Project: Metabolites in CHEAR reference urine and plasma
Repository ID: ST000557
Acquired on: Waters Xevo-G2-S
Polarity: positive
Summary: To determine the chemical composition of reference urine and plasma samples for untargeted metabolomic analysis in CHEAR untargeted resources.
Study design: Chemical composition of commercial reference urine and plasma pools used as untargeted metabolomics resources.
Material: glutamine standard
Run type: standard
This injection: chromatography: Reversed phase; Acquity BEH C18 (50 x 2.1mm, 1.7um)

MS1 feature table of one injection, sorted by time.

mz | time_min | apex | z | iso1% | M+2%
399.035 | 6.08 | 5.6e2 | - | - | -
174.959 | 6.08 | 5.2e2 | - | - | -
221.020 | 6.08 | 4.8e2 | - | - | -
169.092 | 6.08 | 3.7e2 | - | - | -
337.088 | 6.08 | 3.5e2 | - | - | -
547.071 | 6.08 | 3.2e2 | - | - | -
353.996 | 6.08 | 2.6e2 | - | - | -
432.000 | 6.08 | 2.4e2 | - | - | -
530.024 | 6.10 | 8.0e2 | - | - | -
531.012 | 6.10 | 5.7e2 | - | - | -
559.080 | 6.10 | 4.6e2 | - | - | -
140.993 | 6.10 | 3.4e2 | - | - | -
268.017 | 6.10 | 3.3e2 | - | - | -
126.992 | 6.10 | 3.3e2 | - | - | -
437.225 | 6.10 | 2.7e2 | - | - | -
173.084 | 6.10 | 2.4e2 | - | - | -
172.955 | 6.12 | 8.8e2 | - | - | -
220.935 | 6.12 | 6.2e2 | - | - | -
123.049 | 6.12 | 6.2e2 | - | - | -
519.089 | 6.12 | 5.1e2 | - | - | -
365.143 | 6.12 | 4.5e2 | - | - | -
493.972 | 6.12 | 4.2e2 | - | - | -
194.526 | 6.12 | 4.1e2 | - | - | -
272.011 | 6.12 | 3.6e2 | - | - | -
529.968 | 6.12 | 2.6e2 | - | - | -
487.113 | 6.12 | 2.5e2 | - | - | -
141.985 | 6.13 | 7.5e2 | - | - | -
501.118 | 6.13 | 5.5e2 | - | - | -
529.017 | 6.13 | 5.0e2 | - | - | -
487.087 | 6.13 | 4.5e2 | - | - | -
532.006 | 6.13 | 4.4e2 | - | - | -
138.993 | 6.13 | 3.8e2 | - | - | -
327.984 | 6.13 | 3.3e2 | - | - | -
530.989 | 6.13 | 3.0e2 | - | - | -
311.985 | 6.13 | 2.6e2 | - | - | -
268.023 | 6.13 | 2.5e2 | - | - | -
146.982 | 6.15 | 7.9e2 | - | - | -
112.015 | 6.15 | 6.6e2 | - | - | -
226.946 | 6.15 | 4.6e2 | - | - | -
541.082 | 6.15 | 4.5e2 | - | - | -
104.109 | 6.15 | 3.2e2 | - | - | -
513.994 | 6.15 | 2.9e2 | - | - | -
141.961 | 6.17 | 7.2e2 | - | - | -
158.006 | 6.17 | 6.7e2 | - | - | -
275.044 | 6.17 | 6.2e2 | - | - | -
393.210 | 6.17 | 5.2e2 | - | - | -
259.014 | 6.17 | 4.1e2 | - | - | -
94.048 | 6.17 | 3.5e2 | - | - | -
288.903 | 6.17 | 3.4e2 | - | - | -
118.094 | 6.18 | 6.9e2 | - | - | -
349.176 | 6.18 | 4.5e2 | - | - | -
291.021 | 6.18 | 3.5e2 | - | - | -
168.025 | 6.18 | 3.2e2 | - | - | -
110.029 | 6.20 | 9.3e2 | - | - | -
493.111 | 6.20 | 8.3e2 | - | - | -
372.072 | 6.20 | 7.6e2 | - | - | -
556.066 | 6.20 | 7.1e2 | - | - | -
160.083 | 6.20 | 6.0e2 | - | - | -
255.011 | 6.20 | 4.2e2 | - | - | -
573.043 | 6.20 | 3.6e2 | - | - | -
523.098 | 6.20 | 3.4e2 | - | - | -
97.997 | 6.20 | 2.9e2 | - | - | -
135.993 | 6.20 | 2.8e2 | - | - | -
143.993 | 6.22 | 8.3e2 | - | - | -
102.538 | 6.22 | 7.0e2 | - | - | -
194.123 | 6.22 | 6.1e2 | - | - | -
252.219 | 6.22 | 6.0e2 | - | - | -
493.052 | 6.22 | 5.9e2 | - | - | -
178.113 | 6.22 | 5.6e2 | - | - | -
425.987 | 6.22 | 5.5e2 | - | - | -
132.532 | 6.22 | 4.7e2 | - | - | -
81.524 | 6.22 | 4.2e2 | - | - | -
515.034 | 6.22 | 4.0e2 | - | - | -
509.990 | 6.22 | 3.9e2 | - | - | -
123.046 | 6.22 | 3.8e2 | - | - | -
110.521 | 6.22 | 3.5e2 | - | - | -
521.081 | 6.22 | 3.2e2 | - | - | -
603.243 | 6.24 | 7.8e2 | - | - | -
238.046 | 6.24 | 7.3e2 | - | - | -
557.087 | 6.24 | 7.1e2 | - | - | -
160.091 | 6.24 | 5.8e2 | - | - | -
494.089 | 6.24 | 5.7e2 | - | - | -
473.075 | 6.24 | 4.7e2 | - | - | -
143.059 | 6.24 | 3.9e2 | - | - | -
425.998 | 6.24 | 3.1e2 | - | - | -
186.540 | 6.26 | 8.4e2 | - | - | -
559.042 | 6.26 | 6.2e2 | - | - | -
559.065 | 6.26 | 5.8e2 | - | - | -
103.956 | 6.26 | 4.1e2 | - | - | -
195.121 | 6.26 | 3.1e2 | - | - | -
149.083 | 6.26 | 3.1e2 | - | - | -
251.058 | 6.27 | 7.3e2 | - | - | -
266.939 | 6.27 | 4.8e2 | - | - | -
183.999 | 6.27 | 4.8e2 | - | - | -
239.070 | 6.27 | 4.3e2 | - | - | -
327.976 | 6.27 | 4.0e2 | - | - | -
528.038 | 6.27 | 3.0e2 | - | - | -
172.960 | 6.29 | 8.2e2 | - | - | -
413.090 | 6.29 | 6.6e2 | - | - | -
558.040 | 6.29 | 6.5e2 | - | - | -
238.040 | 6.29 | 6.5e2 | - | - | -
254.085 | 6.29 | 5.1e2 | - | - | -
529.979 | 6.29 | 3.8e2 | - | - | -
519.097 | 6.29 | 3.4e2 | - | - | -
307.993 | 6.29 | 3.1e2 | - | - | -
183.993 | 6.29 | 2.4e2 | - | - | -
290.009 | 6.31 | 8.2e2 | - | - | -
168.076 | 6.31 | 8.1e2 | - | - | -
146.977 | 6.31 | 7.7e2 | - | - | -
308.011 | 6.31 | 7.7e2 | - | - | -
211.117 | 6.31 | 7.0e2 | - | - | -
186.547 | 6.31 | 6.2e2 | - | - | -
203.521 | 6.31 | 6.2e2 | - | - | -
287.043 | 6.31 | 6.0e2 | - | - | -
146.061 | 6.31 | 3.0e2 | - | - | -
424.034 | 6.31 | 3.0e2 | - | - | -
226.942 | 6.31 | 2.9e2 | - | - | -
155.072 | 6.32 | 8.8e2 | - | - | -
427.130 | 6.32 | 8.6e2 | - | - | -
254.056 | 6.32 | 7.0e2 | - | - | -
141.956 | 6.32 | 5.2e2 | - | - | -
406.036 | 6.32 | 4.1e2 | - | - | -
272.999 | 6.32 | 4.1e2 | - | - | -
421.997 | 6.32 | 3.1e2 | - | - | -
555.008 | 6.32 | 2.7e2 | - | - | -
312.005 | 6.34 | 7.9e2 | - | - | -
331.985 | 6.34 | 7.0e2 | - | - | -
169.090 | 6.34 | 4.0e2 | - | - | -
559.075 | 6.34 | 3.7e2 | - | - | -
100.112 | 6.34 | 2.7e2 | - | - | -
111.026 | 6.36 | 7.7e2 | - | - | -
97.993 | 6.36 | 6.6e2 | - | - | -
515.075 | 6.36 | 5.4e2 | - | - | -
102.530 | 6.36 | 4.4e2 | - | - | -
364.017 | 6.36 | 4.4e2 | - | - | -
501.134 | 6.36 | 3.7e2 | - | - | -
160.087 | 6.37 | 9.4e2 | - | - | -
290.039 | 6.37 | 7.2e2 | - | - | -
509.992 | 6.37 | 5.1e2 | - | - | -
272.048 | 6.37 | 5.1e2 | - | - | -
139.021 | 6.37 | 3.5e2 | - | - | -
329.973 | 6.39 | 4.6e2 | - | - | -
259.043 | 6.39 | 4.6e2 | - | - | -
159.969 | 6.39 | 3.5e2 | - | - | -
252.216 | 6.41 | 8.8e2 | - | - | -
238.046 | 6.41 | 6.6e2 | - | - | -
154.991 | 6.41 | 5.3e2 | - | - | -
274.276 | 6.41 | 4.7e2 | - | - | -
297.036 | 6.41 | 4.6e2 | - | - | -
133.069 | 6.41 | 4.6e2 | - | - | -
557.014 | 6.41 | 4.3e2 | - | - | -
365.134 | 6.41 | 2.9e2 | - | - | -
90.534 | 6.41 | 2.8e2 | - | - | -
172.957 | 6.43 | 9.1e2 | - | - | -
139.981 | 6.43 | 6.1e2 | - | - | -
186.967 | 6.43 | 5.9e2 | - | - | -
287.021 | 6.43 | 5.1e2 | - | - | -
123.046 | 6.43 | 4.5e2 | - | - | -
97.988 | 6.43 | 2.6e2 | - | - | -
172.117 | 6.44 | 8.3e2 | - | - | -
184.991 | 6.44 | 8.2e2 | - | - | -
530.007 | 6.44 | 6.1e2 | - | - | -
220.937 | 6.44 | 5.8e2 | - | - | -
382.309 | 6.44 | 5.7e2 | - | - | -
251.079 | 6.44 | 4.1e2 | - | - | -
133.061 | 6.44 | 2.8e2 | - | - | -
158.003 | 6.46 | 6.9e2 | - | - | -
186.530 | 6.46 | 6.1e2 | - | - | -
128.066 | 6.46 | 5.4e2 | - | - | -
399.028 | 6.46 | 4.8e2 | - | - | -
192.140 | 6.46 | 3.8e2 | - | - | -
487.083 | 6.46 | 2.9e2 | - | - | -
314.274 | 6.46 | 2.5e2 | - | - | -
139.997 | 6.48 | 7.6e2 | - | - | -
557.081 | 6.48 | 6.2e2 | - | - | -
157.092 | 6.48 | 6.1e2 | - | - | -
251.087 | 6.48 | 5.6e2 | - | - | -
255.946 | 6.48 | 5.5e2 | - | - | -
149.083 | 6.48 | 3.9e2 | - | - | -
115.051 | 6.48 | 3.7e2 | - | - | -
447.041 | 6.48 | 3.4e2 | - | - | -
171.992 | 6.48 | 2.9e2 | - | - | -
601.038 | 6.48 | 2.8e2 | - | - | -
110.523 | 6.48 | 2.7e2 | - | - | -
372.054 | 6.49 | 4.7e2 | - | - | -
276.048 | 6.49 | 4.7e2 | - | - | -
432.003 | 6.49 | 3.9e2 | - | - | -
253.096 | 6.49 | 3.9e2 | - | - | -
257.008 | 6.51 | 6.9e2 | - | - | -
390.074 | 6.51 | 5.0e2 | - | - | -
360.170 | 6.51 | 4.4e2 | - | - | -
141.955 | 6.51 | 3.9e2 | - | - | -
140.064 | 6.51 | 3.8e2 | - | - | -
603.020 | 6.51 | 3.4e2 | - | - | -
123.043 | 6.51 | 2.9e2 | - | - | -
327.977 | 6.51 | 2.5e2 | - | - | -
133.065 | 6.53 | 8.3e2 | - | - | -
111.042 | 6.53 | 5.7e2 | - | - | -
139.018 | 6.53 | 4.8e2 | - | - | -
140.990 | 6.53 | 2.5e2 | - | - | -
174.956 | 6.55 | 8.4e2 | - | - | -
290.044 | 6.55 | 4.8e2 | - | - | -
261.115 | 6.55 | 3.7e2 | - | - | -
569.046 | 6.55 | 3.0e2 | - | - | -
297.030 | 6.57 | 6.9e2 | - | - | -
239.070 | 6.57 | 5.8e2 | - | - | -
311.992 | 6.57 | 5.6e2 | - | - | -
525.094 | 6.57 | 3.5e2 | - | - | -
90.528 | 6.58 | 6.7e2 | - | - | -
252.210 | 6.58 | 5.7e2 | - | - | -
269.043 | 6.58 | 5.4e2 | - | - | -
356.905 | 6.58 | 3.4e2 | - | - | -
176.953 | 6.58 | 3.3e2 | - | - | -
211.125 | 6.60 | 5.4e2 | - | - | -
252.226 | 6.60 | 5.0e2 | - | - | -
108.066 | 6.60 | 4.3e2 | - | - | -
155.077 | 6.60 | 3.9e2 | - | - | -
406.029 | 6.60 | 3.1e2 | - | - | -
174.092 | 6.62 | 5.6e2 | - | - | -
170.097 | 6.62 | 5.1e2 | - | - | -
274.268 | 6.62 | 3.8e2 | - | - | -
216.927 | 6.62 | 3.2e2 | - | - | -
556.061 | 6.62 | 3.2e2 | - | - | -
172.956 | 6.63 | 7.6e2 | - | - | -
288.907 | 6.63 | 5.8e2 | - | - | -
158.006 | 6.63 | 5.2e2 | - | - | -
144.006 | 6.63 | 5.0e2 | - | - | -
365.137 | 6.63 | 3.7e2 | - | - | -
487.105 | 6.63 | 3.6e2 | - | - | -
390.030 | 6.63 | 3.2e2 | - | - | -
327.982 | 6.63 | 3.2e2 | - | - | -
172.106 | 6.65 | 8.8e2 | - | - | -
146.988 | 6.65 | 6.8e2 | - | - | -
103.958 | 6.65 | 6.2e2 | - | - | -
569.075 | 6.65 | 5.5e2 | - | - | -
432.018 | 6.65 | 2.5e2 | - | - | -
275.040 | 6.67 | 5.1e2 | - | - | -
143.986 | 6.67 | 3.7e2 | - | - | -
130.159 | 6.67 | 3.3e2 | - | - | -
501.145 | 6.67 | 3.2e2 | - | - | -
509.997 | 6.67 | 2.9e2 | - | - | -
158.000 | 6.68 | 7.7e2 | - | - | -
160.083 | 6.68 | 7.7e2 | - | - | -
107.063 | 6.68 | 4.5e2 | - | - | -
266.201 | 6.68 | 3.9e2 | - | - | -
255.939 | 6.68 | 3.5e2 | - | - | -
191.052 | 6.68 | 3.4e2 | - | - | -
194.528 | 6.68 | 3.0e2 | - | - | -
570.065 | 6.68 | 1.8e2 | - | - | -
144.002 | 6.70 | 7.6e2 | - | - | -
502.103 | 6.70 | 4.9e2 | - | - | -
158.954 | 6.70 | 3.6e2 | - | - | -
529.993 | 6.70 | 3.2e2 | - | - | -
388.036 | 6.70 | 2.9e2 | - | - | -
252.032 | 6.70 | 2.4e2 | - | - | -
221.022 | 6.72 | 8.2e2 | - | - | -
314.272 | 6.72 | 6.2e2 | - | - | -
123.056 | 6.72 | 4.5e2 | - | - | -
501.086 | 6.72 | 3.9e2 | - | - | -
139.014 | 6.72 | 3.1e2 | - | - | -
528.017 | 6.72 | 2.3e2 | - | - | -
131.537 | 6.73 | 9.3e2 | - | - | -
220.933 | 6.73 | 6.6e2 | - | - | -
168.014 | 6.73 | 5.8e2 | - | - | -
364.026 | 6.73 | 4.9e2 | - | - | -
525.110 | 6.73 | 4.6e2 | - | - | -
173.082 | 6.73 | 2.9e2 | - | - | -
290.038 | 6.75 | 8.7e2 | - | - | -
137.997 | 6.75 | 7.7e2 | - | - | -
112.022 | 6.75 | 7.0e2 | - | - | -
158.971 | 6.75 | 6.2e2 | - | - | -
271.007 | 6.75 | 5.5e2 | - | - | -
175.032 | 6.75 | 4.8e2 | - | - | -
105.954 | 6.75 | 3.9e2 | - | - | -
523.097 | 6.75 | 3.7e2 | - | - | -
372.052 | 6.75 | 3.3e2 | - | - | -
436.049 | 6.75 | 3.2e2 | - | - | -
413.092 | 6.77 | 7.8e2 | - | - | -
184.991 | 6.77 | 7.7e2 | - | - | -
273.042 | 6.77 | 6.4e2 | - | - | -
102.130 | 6.77 | 4.9e2 | - | - | -
342.299 | 6.77 | 4.4e2 | - | - | -
133.059 | 6.77 | 4.0e2 | - | - | -
192.140 | 6.77 | 2.4e2 | - | - | -
436.032 | 6.79 | 6.9e2 | - | - | -
171.148 | 6.79 | 5.8e2 | - | - | -
157.094 | 6.79 | 5.2e2 | - | - | -
271.228 | 6.79 | 2.7e2 | - | - | -
103.952 | 6.79 | 2.3e2 | - | - | -
102.535 | 6.80 | 8.2e2 | - | - | -
221.018 | 6.80 | 5.9e2 | - | - | -
502.128 | 6.80 | 3.6e2 | - | - | -
140.996 | 6.80 | 2.8e2 | - | - | -
186.533 | 6.82 | 7.2e2 | - | - | -
566.182 | 6.82 | 4.1e2 | - | - | -
124.086 | 6.82 | 3.6e2 | - | - | -
253.088 | 6.86 | 8.0e2 | - | - | -
413.100 | 6.86 | 5.6e2 | - | - | -
266.934 | 6.86 | 4.5e2 | - | - | -
413.077 | 6.86 | 4.3e2 | - | - | -
143.065 | 6.86 | 4.2e2 | - | - | -
372.086 | 6.86 | 3.7e2 | - | - | -
131.542 | 6.86 | 2.8e2 | - | - | -
188.021 | 6.87 | 8.6e2 | - | - | -
204.050 | 6.87 | 8.0e2 | - | - | -
130.061 | 6.87 | 7.7e2 | - | - | -
264.895 | 6.87 | 5.9e2 | - | - | -
264.910 | 6.87 | 4.7e2 | - | - | -
143.073 | 6.89 | 8.5e2 | - | - | -
86.016 | 6.89 | 8.2e2 | - | - | -
271.919 | 6.89 | 7.1e2 | - | - | -
163.032 | 6.89 | 5.9e2 | - | - | -
146.065 | 6.89 | 5.9e2 | - | - | -
114.035 | 6.89 | 5.5e2 | - | - | -
271.153 | 6.89 | 5.3e2 | - | - | -
218.063 | 6.89 | 4.0e2 | - | - | -
99.010 | 6.91 | 7.4e2 | - | - | -
178.136 | 6.91 | 7.1e2 | - | - | -
188.033 | 6.91 | 7.0e2 | - | - | -
271.949 | 6.91 | 6.8e2 | - | - | -
236.068 | 6.91 | 6.0e2 | - | - | -
239.067 | 6.91 | 6.0e2 | - | - | -
264.865 | 6.91 | 5.5e2 | - | - | -
139.051 | 6.91 | 5.4e2 | - | - | -
297.034 | 6.91 | 5.4e2 | - | - | -
272.963 | 6.91 | 4.1e2 | - | - | -
255.940 | 6.93 | 8.5e2 | - | - | -
114.045 | 6.93 | 8.0e2 | - | - | -
174.959 | 6.93 | 6.3e2 | - | - | -
102.050 | 6.93 | 5.7e2 | - | - | -
393.211 | 6.93 | 5.6e2 | - | - | -
142.074 | 6.93 | 5.4e2 | - | - | -
256.953 | 6.93 | 5.2e2 | - | - | -
261.133 | 6.93 | 4.4e2 | - | - | -
272.273 | 6.93 | 3.4e2 | - | - | -
217.105 | 6.94 | 7.7e2 | - | - | -
392.310 | 6.94 | 4.0e2 | - | - | -
102.130 | 6.94 | 3.6e2 | - | - | -
269.933 | 6.96 | 7.2e2 | - | - | -
276.028 | 6.96 | 6.5e2 | - | - | -
394.248 | 6.96 | 5.9e2 | - | - | -
97.991 | 6.96 | 5.0e2 | - | - | -
437.227 | 6.96 | 4.4e2 | - | - | -
270.326 | 6.96 | 3.4e2 | - | - | -
143.060 | 6.99 | 6.6e2 | - | - | -
312.013 | 6.99 | 5.5e2 | - | - | -
266.944 | 6.99 | 4.6e2 | - | - | -
239.045 | 6.99 | 4.6e2 | - | - | -
141.071 | 7.01 | 5.3e2 | - | - | -
141.959 | 7.01 | 5.0e2 | - | - | -
99.012 | 7.01 | 4.8e2 | - | - | -
168.021 | 7.01 | 3.7e2 | - | - | -
395.231 | 7.01 | 3.6e2 | - | - | -
235.054 | 7.01 | 3.5e2 | - | - | -
172.064 | 7.01 | 2.5e2 | - | - | -
338.102 | 7.01 | 2.4e2 | - | - | -
271.977 | 7.03 | 9.0e2 | - | - | -
220.039 | 7.03 | 8.5e2 | - | - | -
235.071 | 7.03 | 8.4e2 | - | - | -
270.103 | 7.03 | 7.2e2 | - | - | -
153.064 | 7.03 | 5.2e2 | - | - | -
194.114 | 7.04 | 8.5e2 | - | - | -
324.223 | 7.04 | 6.8e2 | - | - | -
261.129 | 7.04 | 5.0e2 | - | - | -
97.996 | 7.04 | 4.1e2 | - | - | -
324.216 | 7.06 | 6.9e2 | - | - | -
107.063 | 7.06 | 6.4e2 | - | - | -
194.043 | 7.06 | 5.6e2 | - | - | -
198.102 | 7.06 | 5.3e2 | - | - | -
262.176 | 7.06 | 4.7e2 | - | - | -
288.939 | 7.08 | 3.6e2 | - | - | -
186.958 | 7.08 | 3.4e2 | - | - | -
493.308 | 7.08 | 2.8e2 | - | - | -
137.983 | 7.09 | 9.4e2 | - | - | -
492.037 | 7.09 | 6.1e2 | - | - | -
492.012 | 7.09 | 4.9e2 | - | - | -
276.041 | 7.09 | 4.4e2 | - | - | -
157.999 | 7.09 | 4.2e2 | - | - | -
184.002 | 7.09 | 3.5e2 | - | - | -
185.001 | 7.09 | 3.3e2 | - | - | -
253.060 | 7.11 | 7.8e2 | - | - | -
273.166 | 7.11 | 4.7e2 | - | - | -
254.069 | 7.13 | 8.3e2 | - | - | -
250.172 | 7.13 | 5.4e2 | - | - | -
494.026 | 7.13 | 4.0e2 | - | - | -
254.057 | 7.15 | 7.2e2 | - | - | -
81.521 | 7.15 | 4.8e2 | - | - | -
130.157 | 7.15 | 3.6e2 | - | - | -
395.266 | 7.15 | 2.5e2 | - | - | -
174.955 | 7.17 | 6.2e2 | - | - | -
290.009 | 7.17 | 4.6e2 | - | - | -
160.080 | 7.18 | 9.0e2 | - | - | -
131.528 | 7.18 | 7.3e2 | - | - | -
110.019 | 7.18 | 6.7e2 | - | - | -
350.308 | 7.18 | 6.4e2 | - | - | -
171.152 | 7.18 | 6.3e2 | - | - | -
123.046 | 7.18 | 5.5e2 | - | - | -
255.940 | 7.18 | 5.2e2 | - | - | -
312.005 | 7.18 | 4.2e2 | - | - | -
382.334 | 7.18 | 4.2e2 | - | - | -
